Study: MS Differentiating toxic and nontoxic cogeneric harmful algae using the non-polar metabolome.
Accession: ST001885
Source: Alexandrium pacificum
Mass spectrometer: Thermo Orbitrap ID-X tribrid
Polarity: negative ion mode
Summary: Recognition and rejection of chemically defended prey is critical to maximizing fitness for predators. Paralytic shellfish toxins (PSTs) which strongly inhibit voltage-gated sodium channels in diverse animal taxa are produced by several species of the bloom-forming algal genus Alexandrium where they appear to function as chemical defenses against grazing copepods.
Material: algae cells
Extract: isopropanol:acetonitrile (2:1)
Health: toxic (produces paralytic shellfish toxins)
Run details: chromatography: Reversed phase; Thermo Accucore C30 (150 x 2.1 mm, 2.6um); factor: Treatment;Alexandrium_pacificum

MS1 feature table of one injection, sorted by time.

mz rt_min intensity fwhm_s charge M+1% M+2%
848.545 4.52 1.7e5 3 1 82 -
725.558 4.52 1.6e5 3 - - -
593.515 4.52 1.6e5 8 - - -
213.015 4.52 1.4e5 6 - - -
721.671 4.52 1.3e5 7 - - -
991.634 4.52 1.3e5 4 - - -
737.498 4.52 1.3e5 6 - - -
993.650 4.52 1.3e5 7 - - -
849.719 4.52 1.2e5 6 - - -
537.018 4.52 1.2e5 15 - - -
479.091 4.52 1.2e5 9 - - -
863.601 4.52 1.2e5 4 - - -
734.638 4.52 1.1e5 6 - - -
749.630 4.52 1.1e5 4 - - -
293.176 4.53 4.6e5 14 - - -
691.624 4.53 3.3e5 12 1 40 -
679.624 4.53 2.2e5 6 - - -
425.364 4.53 1.7e5 4 - - -
405.071 4.53 1.6e5 5 - - -
707.619 4.53 1.5e5 7 - - -
719.619 4.53 1.5e5 22 - - -
609.546 4.53 1.2e5 9 - - -
704.547 4.53 6.5e5 5 1 51 -
940.613 4.53 4.9e5 5 1 54 -
717.579 4.53 3.4e5 4 - - -
762.566 4.53 1.8e5 6 1 46 -
577.556 4.53 1.7e5 7 - - -
829.563 4.53 1.4e5 5 - - -
785.534 4.53 1.4e5 7 - - -
841.548 4.53 1.2e5 3 - - -
598.505 4.53 1.1e5 3 - - -
1269.950 4.54 4.0e5 4 1 103 44
481.463 4.54 3.9e5 8 - - -
495.479 4.54 3.3e5 6 1 41 -
639.484 4.54 2.2e5 6 - - -
863.662 4.54 1.8e5 6 - - -
659.598 4.54 1.4e5 5 - - -
1271.927 4.54 1.4e5 4 1 102 61
453.395 4.54 1.3e5 5 - - -
173.436 4.54 1.2e5 5 - - -
